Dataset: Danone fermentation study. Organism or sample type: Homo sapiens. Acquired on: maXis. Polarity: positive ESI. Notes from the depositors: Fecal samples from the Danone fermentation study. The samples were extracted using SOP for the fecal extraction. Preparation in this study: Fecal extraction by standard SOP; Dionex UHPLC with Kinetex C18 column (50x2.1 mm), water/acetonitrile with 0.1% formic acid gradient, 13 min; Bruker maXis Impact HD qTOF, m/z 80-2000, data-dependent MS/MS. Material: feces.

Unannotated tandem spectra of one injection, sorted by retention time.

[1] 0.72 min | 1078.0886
141.0749 12
157.0830 100
158.0829 13
304.9576 4
337.0765 7
337.1059 5
362.0903 8
391.1146 5
414.4370 5
461.9323 6
470.9427 4
498.9675 5
522.9055 6
523.9694 5
550.0158 4
560.9643 5
571.5175 5
589.3876 5
637.2569 5
645.3249 7
814.2717 4
881.9612 4
885.9663 8
915.8842 8
923.0201 5
928.7789 6
933.3239 5
997.6486 5

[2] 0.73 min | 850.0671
199.0569 6
238.9509 6
245.9347 9
269.0728 10
271.0706 8
297.0163 6
328.9659 12
337.0985 6
392.0881 8
451.9508 9
500.8476 7
527.4092 6
545.3104 7
549.4138 6
556.3660 7
563.9731 7
589.6955 6
591.9469 7
596.8708 7
598.9836 8
637.3506 6
645.2681 8
655.9618 8
675.9761 23
808.0037 100
808.3705 7
809.0031 26
809.9994 8

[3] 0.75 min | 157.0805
89.9606 6
96.9376 5
97.0643 7
115.9462 8
115.9663 11
124.1118 5
124.9974 6
133.9754 14
134.9868 9
141.9845 9
142.9851 6
157.0826 100

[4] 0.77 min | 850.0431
166.0266 5
191.0297 7
193.9455 5
231.0580 6
245.9287 5
297.9455 6
366.1477 5
371.0540 6
389.9480 6
429.9467 4
432.8076 5
433.0174 5
506.0232 4
515.0073 6
523.9598 11
543.9474 6
552.0306 5
557.3257 5
563.9731 12
573.8858 4
675.9705 11
676.9905 5
710.8806 5
807.9306 7
808.0012 100
808.9860 12
834.7219 5
850.0437 21

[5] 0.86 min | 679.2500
124.9981 5
167.0726 4
224.9510 4
299.9384 5
314.8440 4
324.9608 4
326.9309 4
337.0405 6
337.1042 55
338.1163 4
365.1354 100
366.1401 39
367.1459 9
432.4677 5
500.0833 3
513.5392 3
523.5476 3
524.3566 5
561.9974 3
572.8947 5
602.7391 4
631.9213 3

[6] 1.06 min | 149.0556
97.0084 2
105.0318 13
110.0091 2
114.0988 3
116.9851 2
127.9887 2
131.0310 2
132.0061 2
135.1026 3
146.9962 3
149.0592 100

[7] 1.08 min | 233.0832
77.0393 32
105.0331 100
112.0301 43
170.9241 34
175.9906 27
177.9207 31
178.9620 23
178.9941 22
179.0886 23
191.9601 30
192.9604 26
195.0365 24
197.0114 39
209.0106 22
212.0354 24
215.1278 34
217.0983 27
218.0728 23
225.0293 26
225.0695 22

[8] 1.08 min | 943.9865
129.0484 10
196.9493 11
233.0797 8
323.1105 9
375.8935 12
411.0624 10
442.4845 6
453.0850 6
498.5018 18
500.1352 8
546.9350 7
551.4032 6
562.9255 6
657.9667 6
666.0499 5
678.8320 9
721.1968 9
729.5836 7
733.4872 8
735.0685 7
736.4134 6
769.9255 7
781.6626 11
786.9709 9
844.3607 11
943.9895 100

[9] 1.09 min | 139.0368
80.9440 7
111.0445 32
115.0508 10
116.9662 12
124.0533 21
128.0079 6
135.0479 10
139.0393 100

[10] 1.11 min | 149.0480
78.9988 11
105.0351 100
117.0577 15
140.9569 8
145.0119 20

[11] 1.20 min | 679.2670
123.0458 7
177.0182 5
210.8536 4
217.1532 5
220.9240 6
237.0914 5
267.0583 4
305.0962 4
308.8987 6
322.8070 5
337.1040 77
338.1108 16
365.1348 100
366.1370 32
368.1360 4
368.9839 7
379.3446 7
396.8826 5
405.0828 5
431.1063 5
493.0155 7
509.9044 8
533.9353 6
596.6038 6
597.4120 5
597.9472 4
626.8873 4
673.1857 4

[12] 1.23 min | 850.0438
227.8931 11
245.9309 7
266.9397 7
317.9337 9
320.9026 9
335.9589 8
341.9702 10
371.0500 9
376.9248 8
447.9328 7
475.5067 7
500.4364 7
552.0405 8
553.0107 8
594.0020 8
596.4327 13
612.0504 8
615.6874 10
618.7294 9
638.8491 9
655.9420 12
675.9594 9
676.0004 10
683.9465 13
808.0083 100
809.0282 33
813.7655 8
850.0453 46

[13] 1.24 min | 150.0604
82.0161 11
99.0771 8
105.0347 100
106.0392 9
107.0376 7
121.0924 8
122.0167 6
135.1072 8
150.0635 94

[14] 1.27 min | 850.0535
175.9886 4
236.9681 5
237.0697 4
248.9168 4
317.9390 5
359.9378 4
370.1599 4
389.0468 4
408.9319 4
432.0731 4
432.9088 4
441.9818 4
523.8431 4
535.7255 4
563.8588 4
563.9625 6
583.9730 5
585.6695 4
593.3914 5
602.4531 5
606.1584 4
655.9470 4
675.9709 12
734.9244 4
757.6013 5
808.0042 100
808.9994 10
850.0480 45

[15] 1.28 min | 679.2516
105.0338 4
281.0379 5
337.1061 76
338.1056 12
365.1346 100
365.1798 5
366.0804 5
366.1381 24
366.1865 4
368.8196 4
372.9220 5
386.6569 4
387.9697 4
401.0619 4
418.8238 6
427.5052 6
465.0825 4
475.0039 4
477.9684 4
478.0269 6
486.8398 6
516.9116 4
520.5170 4
542.0688 4
573.9211 4
594.7039 4
597.0621 4
624.6738 4

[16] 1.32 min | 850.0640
211.9383 5
221.8605 5
247.9384 5
261.1075 4
267.9942 5
271.0298 4
279.9784 4
280.0417 5
339.1246 6
341.8907 4
359.9453 4
369.9644 6
375.0754 7
429.0761 6
451.9606 5
471.9774 5
477.1455 6
543.9620 7
557.4890 7
673.7708 6
675.9855 6
706.4533 4
802.8772 5
807.3567 5
807.8811 4
807.9953 100
809.0067 29
850.0558 31

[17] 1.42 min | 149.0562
102.9972 2
105.0332 20
122.0244 1
130.0068 4
131.0139 3
131.0490 2
134.0880 2
138.9911 2
139.0167 1
142.0235 2
144.9814 2
149.0593 100

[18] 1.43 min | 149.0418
77.0363 8
99.0033 9
105.0327 100
122.0073 6

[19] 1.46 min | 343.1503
105.0326 25
113.9602 4
119.0030 6
138.9872 6
149.0639 4
150.9829 5
163.0374 6
163.0750 100
164.0731 17
165.0711 6
173.0567 6
197.0113 4
199.0681 5
202.0225 4
210.1319 7
215.0725 6
221.0808 5
229.8990 5
233.9628 6
246.9893 6
267.0647 5
286.9059 5
296.0938 6
297.1295 5
307.0981 4
319.2115 4
341.1899 6
341.2562 4

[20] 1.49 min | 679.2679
137.0459 4
267.1600 6
295.1769 4
301.8770 4
337.1043 52
338.1029 3
365.0903 10
365.1323 100
366.0405 3
366.1456 33
367.1342 3
368.1842 4
375.0213 3
396.7260 5
406.9421 4
421.0904 7
451.3570 3
500.6792 4
508.0346 3
515.5222 6
527.3853 5
537.7880 6
554.9633 4
556.7637 3
560.4299 5
624.1426 3

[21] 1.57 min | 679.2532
116.0403 4
160.9897 4
181.0251 4
190.9576 4
204.0976 4
337.1031 47
338.0451 3
338.1010 13
339.1081 11
341.1022 4
365.1358 100
366.0794 3
366.1409 23
382.0990 4
484.9238 4
528.0348 4
528.1164 4
617.9577 4
637.5444 5

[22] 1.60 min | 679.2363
180.0197 5
210.8956 3
243.0972 4
285.0720 6
315.9055 3
337.1046 61
337.1572 4
338.1093 12
364.9657 3
365.1373 100
366.0874 8
366.1328 21
367.1380 6
436.5258 4
456.0776 4
480.9565 3
535.1225 3
556.4081 3
643.9298 4

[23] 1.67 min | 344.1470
102.0550 4
105.0336 44
139.0358 4
149.0588 4
163.0736 100
164.0782 19
177.0949 6
181.0449 4
181.1083 6
195.9563 5
205.0671 5
211.0753 28
219.0646 5
225.0855 5
227.0705 5
240.9729 4
241.9488 5
255.0667 7
260.8975 5
261.0208 6
267.1015 4
280.7070 5
282.9862 6
285.1167 9
289.0178 4
295.9135 5
309.1096 6
327.1360 5

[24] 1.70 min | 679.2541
211.1670 5
300.9634 3
318.9951 3
335.1614 3
337.1085 37
338.1082 15
339.1202 5
339.2219 4
351.0391 4
365.1336 100
365.3689 3
366.1415 27
367.1365 5
367.1842 3
374.9081 3
390.9483 4
407.0461 5
460.0931 3
478.0146 4
497.5371 3
511.5662 3
542.0099 3
576.5499 5
583.2531 4
653.0476 7

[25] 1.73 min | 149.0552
84.9627 4
88.9807 3
95.0500 3
105.0325 29
106.0565 2
122.0203 3
149.0590 100

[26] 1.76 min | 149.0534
105.0346 100
130.0092 11
130.9631 7

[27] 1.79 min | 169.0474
81.0316 4
109.0312 5
111.0435 6
125.0611 7
126.0057 3
126.0299 19
137.0264 3
140.0458 4
141.0536 13
142.0619 3
169.0494 100

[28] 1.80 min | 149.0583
83.0131 2
95.0479 2
105.0042 2
105.0329 21
135.1091 1
149.0592 100

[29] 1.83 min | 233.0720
79.0517 23
84.9631 26
105.0318 100
130.0260 27
135.0433 27
179.1034 23
180.0398 22
188.0891 24
190.0367 43
193.9241 33
199.0148 37
200.2316 37
209.0443 35
213.0653 41
215.0209 66
218.0652 31
230.9862 24

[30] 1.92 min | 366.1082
100.9873 8
127.0415 11
140.0444 8
153.0528 37
167.0705 8
171.1051 10
185.0793 100
201.0026 10
214.0214 11
219.0177 10
237.0270 27
247.0237 12
253.0719 9
261.0057 10
261.0309 11
277.0688 11
285.0727 8
287.0429 11
294.0641 8
295.0592 14
307.0663 10
313.0273 8
313.0699 14
340.4084 11
343.0654 13
347.1697 24
364.1595 9
364.1935 14

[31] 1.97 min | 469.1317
105.0360 3
121.0095 4
121.0285 4
140.9828 4
194.0351 4
201.0082 5
203.0272 3
209.9807 4
226.9506 4
247.0378 5
252.1917 4
275.0588 3
277.0100 4
313.0998 5
339.0562 4
348.0722 4
365.1165 4
370.1161 4
407.1345 6
408.1277 4
431.0862 4
438.2246 4
443.0205 4
450.1873 4
465.7056 4
467.0918 5
467.1879 4
469.1312 100

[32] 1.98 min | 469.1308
128.0171 6
140.0414 5
152.9862 9
154.9389 4
163.0702 9
173.0111 6
184.0488 7
190.9533 4
211.0494 6
227.0616 4
261.0657 3
269.0145 6
273.0405 4
305.3757 4
307.1100 7
314.2292 4
325.0883 8
334.1094 7
337.1085 4
348.9894 5
358.9744 5
365.0468 5
377.9515 5
387.1300 5
392.9974 7
396.1015 10
407.1392 18
469.1355 100

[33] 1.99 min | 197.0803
105.0342 6
110.0353 5
110.9764 5
111.0848 6
125.0604 17
126.9723 5
136.9288 6
144.9797 4
150.9906 7
151.0398 90
152.0748 4
153.0050 5
153.9532 6
154.9617 5
161.0933 4
174.9753 8
176.0054 5
179.0665 27
181.0845 9
182.0383 7
186.0519 6
189.0476 4
190.9642 7
197.0821 100

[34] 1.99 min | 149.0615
95.0514 2
100.0751 2
105.0343 12
127.0005 2
131.0480 2
131.0817 2
132.0053 2
133.0300 1
135.1048 2
149.0596 100

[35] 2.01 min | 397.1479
81.0683 4
85.0271 5
105.0356 7
123.0444 7
130.1602 5
143.0691 5
179.0327 5
185.0410 8
194.0744 5
206.9979 6
215.0139 9
218.0879 6
219.0206 6
221.9852 5
235.0917 14
248.8613 5
252.0908 7
299.0835 5
321.0711 9
337.0656 8
337.0998 9
341.1172 7
348.1109 7
349.1977 6
359.1356 8
384.0904 5
393.3202 8
397.1479 100

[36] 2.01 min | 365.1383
105.0300 2
125.0614 2
132.9269 2
155.0872 2
162.0525 2
167.0299 2
174.0607 2
177.9532 2
180.0146 2
185.0796 2
202.9761 2
203.1324 2
223.0634 2
243.0154 2
243.1082 2
248.1203 2
257.0249 2
257.0738 2
259.1354 2
277.0814 3
280.0448 2
282.0857 3
315.8863 2
347.1593 3
348.1635 3
349.1337 3
363.1613 2
365.1349 100

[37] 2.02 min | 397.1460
75.8828 5
129.0545 4
167.0698 5
195.0650 2
205.1172 3
213.0950 3
215.0202 3
217.0597 3
234.0753 3
235.0969 5
236.0983 2
251.1153 2
258.0477 3
259.0683 3
270.0746 3
273.0155 2
285.0598 3
308.1296 4
320.0855 3
329.0215 3
336.8943 2
337.1007 15
341.9747 2
360.0607 2
371.0780 3
373.9704 4
389.0916 2
397.1470 100

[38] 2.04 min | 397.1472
136.0750 4
157.0128 5
179.0001 6
184.0690 6
189.1227 4
197.0134 4
205.0407 5
212.7819 7
235.0920 16
239.2662 5
243.0696 5
243.2336 5
245.0687 4
258.0736 4
269.0852 4
289.0415 6
303.0986 7
333.1420 7
337.0889 7
337.1116 13
337.2911 4
339.1135 4
348.1943 6
351.0751 5
360.6797 5
370.0970 5
395.1572 11
397.1463 100

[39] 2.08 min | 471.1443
110.0664 3
134.0801 5
154.0647 8
169.0953 8
170.0626 6
195.1152 5
261.1100 14
286.0605 4
289.0888 4
294.9807 4
301.0780 4
317.0833 16
325.9226 4
339.1206 4
347.0951 4
350.8458 3
351.0894 3
359.0803 4
363.0692 3
369.0977 4
371.0165 5
392.1121 3
392.9702 5
397.0428 5
401.9731 4
430.9010 4
469.1018 5
471.1470 100

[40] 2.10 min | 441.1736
112.0779 6
124.0745 7
139.0380 10
141.0544 8
161.1082 11
212.0573 9
215.1241 6
233.0741 13
234.1536 5
240.0753 6
245.0112 8
279.1198 6
289.0251 5
292.2873 7
304.0537 6
309.7867 5
337.1084 6
343.0954 6
351.1639 8
354.8575 6
369.1267 6
371.1616 7
417.0777 13
422.2055 6
423.2433 6
427.0429 6
439.2362 7
441.1719 100

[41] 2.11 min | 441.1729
101.0726 4
112.0117 6
144.1018 5
160.0940 5
163.1155 5
202.0389 8
203.0491 4
227.0191 6
233.0845 14
274.0696 4
277.8323 5
283.0451 5
291.0747 5
298.0482 6
298.9865 4
299.1222 4
317.0009 5
330.1312 5
337.1075 16
371.0408 5
372.0964 5
381.2223 4
385.1565 7
394.0650 5
400.0448 5
423.1499 6
439.1482 4
441.1717 100

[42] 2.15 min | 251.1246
127.0389 6
151.0118 5
166.0198 4
175.0281 7
183.0885 6
185.9313 7
190.0359 5
205.0793 5
208.0938 5
209.0350 12
213.0436 7
224.0281 6
234.9548 5
247.8875 4
251.1233 100

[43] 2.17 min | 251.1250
129.9721 7
152.9806 6
159.1451 7
167.0733 7
174.0446 7
177.0559 7
179.0733 10
180.0708 9
195.0757 7
200.0428 7
208.9999 9
209.0422 8
215.0250 11
219.0131 9
223.0485 13
227.9521 7
247.0896 5
251.1276 100

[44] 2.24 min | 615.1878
296.9530 3
301.0748 16
337.1051 100
338.1077 23

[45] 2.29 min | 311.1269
77.0408 7
149.0618 8
181.0617 7
182.0343 7
183.0804 13
207.0860 8
209.0560 8
211.0443 9
211.0760 100
212.0788 42
220.0874 11
225.0948 7
236.0777 14
237.0824 10
243.1389 8
245.0703 9
249.0937 13
251.1051 50
253.0878 37
265.1224 7
269.1164 9
275.1029 13
276.1121 7
290.0847 7
293.1129 13
294.1155 10
294.1357 9
311.1300 76

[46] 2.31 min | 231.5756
105.0321 18
123.1162 26
135.0769 18
143.0265 20
145.0633 18
149.0931 21
152.0313 37
152.0703 24
159.0395 21
160.0565 20
163.0694 14
169.0010 18
172.9230 18
185.0651 24
187.0265 21
193.9393 29
194.0740 17
195.0549 14
202.0356 22
202.0606 29
204.9518 19
207.0686 23
210.9195 14
211.0556 17
215.0255 37
216.0705 23
220.0625 100
223.0710 17

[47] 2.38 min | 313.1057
97.0276 3
105.0336 9
149.0593 100
150.0623 5
183.0781 3
211.0717 20
212.0823 5
225.0855 5
235.0717 3
253.0850 6
269.1207 3
295.0905 4
311.0877 3
313.1099 21

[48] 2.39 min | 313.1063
105.0341 7
149.0591 100
150.0621 5
155.0810 4
181.0663 5
183.0829 3
197.0977 5
207.0783 5
211.0761 22
212.0791 4
225.0908 7
249.0962 5
253.0862 6
295.0987 4
311.1204 3
313.1087 18

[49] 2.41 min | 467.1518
122.0814 10
127.0356 7
139.0383 8
151.0461 11
153.0816 10
225.0954 9
227.9907 9
251.1207 7
263.1376 8
276.1010 8
289.0288 10
303.0916 9
307.1126 9
323.1154 9
333.0656 14
333.0948 10
346.9554 9
357.1272 10
364.0814 8
365.0355 9
369.1249 9
370.1735 10
385.1029 11
405.1529 13
406.8945 8
408.1399 8
449.1658 9
467.1499 100

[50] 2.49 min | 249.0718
126.1028 6
140.0443 5
141.0645 6
142.0335 5
156.9925 8
157.0199 5
165.0054 5
166.0345 5
169.0236 7
172.1038 3
182.0249 5
183.1215 4
185.0050 6
199.0674 4
208.9812 5
210.1782 5
215.0544 8
219.0981 5
221.0833 4
225.0500 4
226.0919 6
228.0427 7
231.1004 4
237.0498 19
249.0715 100

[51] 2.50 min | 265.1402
83.0829 9
105.0312 14
118.0420 11
165.0628 6
174.1388 5
176.9659 10
191.1062 5
200.0065 9
203.0784 8
204.0762 6
207.0676 5
207.0980 100
208.0990 17
215.0236 6
217.0548 13
217.0838 13
223.0576 6
226.0576 8
231.0587 8
256.0857 7
257.1174 6
265.1380 100
